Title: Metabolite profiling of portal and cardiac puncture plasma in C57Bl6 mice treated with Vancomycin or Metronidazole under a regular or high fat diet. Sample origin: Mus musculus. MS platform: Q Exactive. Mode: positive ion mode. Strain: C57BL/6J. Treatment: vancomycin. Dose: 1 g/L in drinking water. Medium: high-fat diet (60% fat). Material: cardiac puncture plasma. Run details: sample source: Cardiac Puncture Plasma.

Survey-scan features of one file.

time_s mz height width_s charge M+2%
248 664.156 4.8e5 5 1 -
248 697.205 4.2e5 7 1 28
248 203.076 4.0e5 9 - -
248 128.045 3.9e5 8 - -
248 104.045 2.8e5 10 - -
249 73.039 4.3e5 7 - -
249 265.112 3.5e5 5 - -
249 682.121 2.0e5 7 1 -
249 484.785 6.2e5 7 - -
249 72.044 2.8e5 7 - -
249 748.223 1.8e5 5 1 -
249 480.789 2.0e6 6 1 100
249 478.792 6.5e5 7 1 -
249 700.131 2.5e5 5 1 -
249 194.065 1.1e6 10 - -
249 681.118 1.8e5 6 - -
250 116.053 2.7e6 7 - -
250 134.057 7.3e5 7 - -
250 135.064 6.8e5 7 - -
250 91.058 5.6e5 3 1 -
250 116.046 4.7e5 4 - -
250 231.071 3.9e5 8 - -
250 501.867 2.0e5 7 - -
250 171.050 1.9e5 8 - -
250 133.064 4.5e5 7 - -
250 510.203 4.3e5 4 1 -
250 369.349 3.6e5 5 1 -
250 133.055 6.6e5 4 - -
250 505.864 3.8e5 9 - -
250 133.056 5.6e5 2 - -
250 115.046 3.2e5 3 - -
250 117.054 2.8e5 7 - -
250 652.148 2.2e5 9 - -
250 147.050 2.2e5 20 - -
250 470.348 1.9e5 11 - -
251 85.039 2.1e5 14 - -
251 176.091 2.0e5 9 - -
251 121.031 2.3e5 11 - -
251 158.080 6.5e5 9 - -
251 218.065 3.2e5 10 - -
252 267.057 1.7e6 7 1 -
252 499.054 7.5e5 45 - -
252 144.065 6.1e5 12 - -
252 177.038 5.8e5 9 - -
252 287.108 5.7e5 7 - -
252 503.865 4.0e5 9 - -
252 162.054 4.0e5 9 - -
252 503.048 2.4e5 43 - -
252 495.060 2.6e5 19 - -
252 707.069 2.1e5 43 - -
252 247.116 1.9e5 9 - -
253 282.152 4.4e5 10 - -
253 130.158 1.1e6 6 - -
253 159.028 1.4e6 10 - -
253 116.053 1.2e6 2 - -
253 204.085 7.5e5 12 1 -
253 497.057 6.0e5 45 - -
253 283.173 2.7e5 61 - -
253 113.023 1.8e5 9 - -
254 202.070 5.0e5 15 - -
254 310.183 2.9e5 9 - -
254 74.096 1.2e6 8 - -
254 196.125 6.3e5 11 - -
254 133.085 3.1e5 13 - -
254 198.075 2.3e5 10 - -
254 210.058 1.8e5 11 - -
254 444.054 9.8e5 46 - -
254 717.055 8.3e5 46 - -
254 298.094 3.5e5 8 - -
254 450.045 2.7e5 44 - -
254 164.037 2.0e5 9 - -
255 95.012 2.0e5 9 - -
255 248.093 2.4e5 9 - -
256 209.054 1.9e6 10 - -
256 711.063 1.6e6 50 - -
256 216.085 1.0e6 15 - -
256 285.045 6.0e5 33 - -
256 179.044 5.0e5 9 1 -
256 212.148 4.3e5 11 - -
256 154.060 4.2e5 11 - -
256 374.090 4.2e5 8 - -
256 142.021 3.1e5 9 - -
256 166.049 2.3e5 11 - -
256 264.088 1.9e5 9 - -
256 554.053 1.8e5 26 - -
256 713.060 1.8e6 46 - -
256 709.066 8.5e5 47 - -
256 217.103 6.6e5 9 - -
256 501.051 6.1e5 46 - -
256 314.089 2.3e5 8 1 -
256 286.101 2.3e5 11 - -
257 130.158 1.1e6 3 - -
257 155.044 7.7e5 8 - -
257 448.048 7.0e5 45 - -
257 184.059 4.9e5 15 - -
257 168.065 2.3e5 10 - -
258 336.050 9.4e5 50 - -
258 138.054 7.6e5 9 - -
258 154.068 7.2e5 7 - -
258 186.075 6.1e5 10 - -
260 181.037 2.0e5 32 - -
260 338.047 1.8e6 35 - -
260 286.074 1.7e6 8 - -
260 715.057 1.5e6 46 - -
260 340.044 1.4e6 51 - -
260 446.051 1.1e6 46 - -
260 177.042 6.2e5 30 - -
260 342.042 5.6e5 33 - -
260 179.040 5.5e5 32 - -
260 391.050 4.8e5 45 - -
260 393.047 4.3e5 45 - -
260 287.042 4.0e5 32 - -
260 552.057 2.1e5 28 - -
260 283.048 3.7e5 33 - -
260 553.055 1.9e5 23 - -
261 141.017 1.2e6 2 - -
261 389.053 2.0e5 43 - -
261 118.086 3.9e5 5 1 -
262 127.111 2.4e5 13 - -
263 285.080 6.4e5 12 1 -
263 712.061 2.2e5 28 - -
264 130.060 1.3e6 8 1 -
264 153.040 1.1e6 10 - -
264 253.163 3.7e5 7 1 -
264 302.068 6.0e5 11 1 4
265 263.101 1.9e5 13 - -
265 74.096 1.5e6 9 - -
265 113.034 2.7e5 7 - -
265 174.069 2.3e5 7 - -
265 121.071 8.1e5 1 - -
266 328.230 2.5e5 8 1 -
267 93.036 1.9e6 2 - -
268 102.066 1.3e6 6 1 -
268 474.203 4.2e5 4 1 -
268 121.071 1.6e6 4 1 -
268 274.120 4.0e5 7 - -
268 214.154 2.5e5 4 1 -
269 262.036 1.8e5 4 - -
269 93.036 2.0e6 4 1 5
271 302.068 8.7e5 11 - -
272 74.096 2.1e6 2 - -
272 550.626 2.5e5 3 1 9
272 301.072 2.4e5 11 - -
272 485.353 1.8e5 9 - -
273 514.374 1.8e5 9 2 -
273 146.979 2.4e5 25 - -
274 79.021 4.0e5 8 - -
274 162.054 2.5e5 6 - -
274 190.070 2.7e6 9 - -
274 144.981 3.8e5 26 1 -
275 180.064 1.6e6 3 1 -
275 176.054 1.2e6 3 - -
275 83.060 7.7e5 8 - -
275 214.025 2.0e5 6 1 31
275 158.044 4.5e5 7 - -
275 191.073 2.1e5 9 - -
275 233.040 2.0e5 8 - -
276 134.044 5.4e5 6 - -
276 180.064 1.4e6 3 - -
276 172.059 6.8e5 9 - -
276 220.018 7.4e5 8 - -
277 222.015 2.4e5 8 1 -
277 137.045 2.1e5 6 - -
277 130.049 1.9e6 10 - -
277 140.106 5.1e5 11 - -
278 148.060 3.2e5 9 - -
278 285.088 3.5e5 10 1 -
278 228.106 1.8e5 8 - -
278 122.096 2.4e5 11 - -
278 210.096 2.3e5 9 - -
278 304.297 1.7e6 8 1 3
278 332.328 1.1e6 8 1 -
278 203.051 2.4e5 10 - -
278 228.267 2.3e5 8 1 -
278 706.146 2.2e5 4 1 15
279 102.127 6.1e5 14 - -
279 262.072 2.3e5 25 - -
280 127.038 5.7e5 13 - -
280 276.072 4.1e5 8 - -
280 186.221 3.7e5 9 1 -
280 85.028 7.3e5 12 1 -
280 145.049 6.5e5 13 1 -
280 262.178 5.7e5 14 - -
280 261.088 3.3e5 27 - -
280 261.129 3.8e5 3 - -
280 259.073 3.0e5 7 - -
281 97.028 3.5e5 10 - -
281 150.054 1.9e5 11 - -
282 719.052 3.7e5 46 - -
282 395.044 3.2e5 10 - -
282 131.162 3.2e5 13 - -
282 464.279 6.3e5 1 - -
282 168.031 2.4e6 2 - -
282 533.322 2.1e6 2 1 -
282 226.036 1.3e6 2 - -
282 198.042 8.0e5 2 - -
282 154.016 7.6e5 2 - -
283 480.275 2.5e6 2 1 -
283 498.285 1.5e6 2 1 -
283 180.086 1.0e6 11 - -
283 162.075 8.8e5 2 - -
283 282.277 7.2e5 2 - -
283 180.031 6.6e5 1 - -
283 139.053 5.4e5 4 - -
283 516.295 1.2e6 1 - -
283 342.136 8.7e5 2 - -
283 337.271 7.2e5 3 - -
283 561.352 5.2e5 2 - -
283 462.264 4.2e5 1 - -
283 339.287 3.0e5 2 - -
283 408.444 3.8e5 2 - -
284 157.027 1.7e6 3 - -
284 640.396 5.6e5 2 - -
284 160.039 3.5e5 2 - -
284 161.026 8.4e5 6 - -
284 160.033 1.5e6 3 - -
284 640.406 7.9e5 3 - -
285 218.047 1.3e6 2 - -
286 168.065 1.4e6 4 - -
286 81.014 1.5e6 3 - -
286 160.040 3.4e5 4 - -
287 151.060 8.0e5 2 - -
287 233.061 9.5e5 2 - -
287 160.158 3.7e5 2 - -
287 159.038 1.1e6 4 - -
287 256.174 1.0e6 2 - -
288 101.003 1.7e6 5 - -
288 79.002 1.6e6 2 - -
288 284.204 4.8e5 2 - -
288 79.031 1.7e6 2 - -
288 640.396 9.8e5 3 - -
288 160.098 9.2e5 6 - -
289 239.147 2.7e6 12 - -
289 151.095 5.2e5 2 - -
289 383.113 3.2e5 3 - -
289 408.438 4.8e5 6 - -
289 151.060 4.8e5 5 - -
290 391.099 1.2e6 2 - -
290 640.406 6.9e5 4 - -
291 616.170 8.7e5 2 - -
292 160.101 7.1e5 5 - -
292 162.075 9.3e5 3 - -
293 366.099 5.6e5 1 - -
293 160.102 5.7e5 3 - -
293 157.027 6.5e5 2 - -
293 139.053 2.5e5 4 - -
294 640.414 4.8e5 6 - -
295 160.030 4.2e5 4 - -
295 141.000 4.2e5 1 - -
295 160.103 4.0e5 3 - -
295 410.048 3.4e5 1 - -
296 81.025 2.8e6 2 - -
296 538.278 3.0e5 2 - -
297 533.322 2.0e6 3 1 -
297 498.285 5.0e5 2 - -
297 480.275 4.9e5 2 - -
297 386.143 3.9e5 3 - -
297 291.068 1.2e6 3 - -
297 516.295 5.1e5 3 - -
297 200.100 4.4e5 2 - -
297 144.065 4.2e5 7 - -
297 462.264 3.8e5 2 - -
297 99.043 3.1e5 1 - -
298 163.059 2.0e6 9 1 -
298 271.090 1.7e6 7 - -
298 136.038 1.1e6 1 - -
298 175.047 2.5e5 3 - -
298 244.077 1.1e6 4 - -
298 137.051 4.1e5 1 - -
298 219.025 3.3e5 2 - -
298 640.412 2.6e5 3 - -
298 383.113 6.6e5 3 - -
298 275.991 3.0e5 2 - -
298 294.001 2.4e5 3 - -
298 127.038 1.7e6 10 1 -
298 162.075 1.1e6 7 - -
298 138.042 9.7e5 9 - -
298 342.137 6.8e5 1 - -
298 109.028 4.6e5 5 - -
298 126.021 3.4e5 3 - -
298 146.052 2.9e5 2 - -
299 365.102 3.5e5 2 - -
299 169.027 2.9e5 3 - -
299 97.028 1.6e6 6 - -
299 204.085 3.3e5 3 - -
299 157.071 2.5e5 2 - -
299 360.147 6.7e5 2 - -
299 85.028 2.6e6 10 1 -
299 136.038 2.4e6 3 - -
299 270.089 1.0e6 3 - -
299 344.079 6.5e5 3 - -
299 177.065 5.6e5 3 - -
299 325.110 3.3e5 1 - -
299 617.174 2.4e5 2 - -
300 651.529 4.6e5 3 1 -
300 625.514 1.0e6 4 1 -
300 79.031 3.9e5 3 - -
301 79.039 2.0e5 2 - -
302 136.039 1.3e6 2 - -
302 227.149 7.8e5 4 - -
302 79.031 2.9e5 2 - -
302 153.060 2.7e5 2 - -
302 79.032 2.4e5 2 - -
302 623.497 3.0e5 3 1 -
302 613.514 2.8e5 1 - -
302 580.412 2.1e5 3 2 -
302 630.548 4.0e5 3 - -
302 533.322 2.1e5 2 - -
303 136.061 4.2e5 2 - -
303 551.392 2.2e5 5 - -
304 181.052 1.9e5 3 - -
304 151.096 8.2e5 70 - -
304 660.465 2.0e5 5 - -
305 603.531 2.1e6 4 1 16
305 601.515 8.6e5 3 1 -
305 270.107 3.2e5 5 - -
305 342.137 2.6e5 4 - -
305 172.096 2.2e5 8 - -
305 522.873 2.2e5 2 - -
305 474.324 2.0e5 6 - -
305 152.056 4.1e5 4 - -
305 466.172 2.3e5 3 - -
305 483.373 2.1e5 4 2 -
306 522.371 2.2e5 4 - -
306 135.101 2.1e5 9 - -
306 136.061 1.0e6 5 1 -
306 269.099 4.3e5 5 - -
306 577.515 2.8e5 3 1 -
306 74.096 1.5e6 5 - -
306 575.499 1.4e6 3 1 -
306 256.174 5.9e5 26 - -
306 190.106 2.1e5 6 - -
307 631.445 3.1e5 6 2 -
307 711.498 2.1e5 4 - -
307 456.150 1.9e5 2 - -
307 602.425 3.8e5 8 2 -
307 202.052 2.5e5 4 - -
307 493.350 2.0e5 5 - -
308 391.099 8.2e5 5 1 -
308 416.282 2.5e5 6 - -
309 239.147 1.4e6 26 - -
309 284.204 3.1e5 25 - -
309 390.102 2.3e5 4 - -
309 307.024 5.1e5 6 - -
309 219.025 2.3e5 7 - -
309 226.127 2.2e5 7 - -
309 256.067 2.1e5 4 - -
310 263.072 9.8e5 14 - -
310 83.060 8.6e5 21 - -
310 301.203 3.6e5 8 - -
310 283.173 1.0e6 7 - -
310 573.404 3.5e5 8 2 -
310 305.155 2.0e5 6 - -
311 80.020 1.5e6 2 - -
311 216.084 7.8e5 76 - -
311 342.137 1.9e5 2 - -
311 653.959 2.3e5 7 2 -
311 300.199 2.3e6 8 - -
311 166.071 5.1e5 6 - -
311 682.477 2.2e5 8 - -
311 358.240 1.8e5 6 - -
311 298.112 1.4e6 6 - -
311 280.148 9.2e5 7 1 -
311 320.094 3.9e5 6 - -
311 328.230 3.4e5 7 - -
311 235.091 2.3e5 8 - -
312 74.096 1.9e6 3 - -
312 140.999 4.3e5 73 - -
312 215.092 1.8e6 77 - -
312 544.886 2.0e5 3 - -
312 264.132 2.0e5 19 - -
313 240.179 3.6e5 29 - -
313 653.458 3.2e5 7 1 -
313 100.075 2.2e5 69 - -
313 103.050 3.3e5 8 - -
313 81.025 3.4e5 5 - -
314 130.158 8.9e5 16 1 -
314 273.046 6.5e5 7 1 -
314 544.384 3.1e5 8 1 -
314 505.386 2.6e5 2 - -
315 260.073 1.3e6 8 - -
315 238.092 5.0e5 5 1 -
315 85.039 2.1e5 26 - -
317 624.437 3.5e5 7 2 -
317 704.491 2.1e5 8 - -
317 74.096 2.1e6 3 - -
317 595.417 2.8e5 8 1 -
318 257.111 4.0e5 5 1 -
318 366.099 2.5e5 1 - -
318 595.919 2.2e5 5 - -
318 342.137 1.8e5 3 - -
319 74.096 2.0e6 2 - -
319 550.625 1.2e6 5 1 8
319 704.992 1.9e5 8 - -
319 233.062 1.2e6 7 1 -
320 566.396 2.3e5 8 2 -
320 675.972 2.1e5 7 2 -
321 522.594 2.5e5 4 1 -
321 81.025 2.3e5 5 - -
322 675.470 2.9e5 7 - -
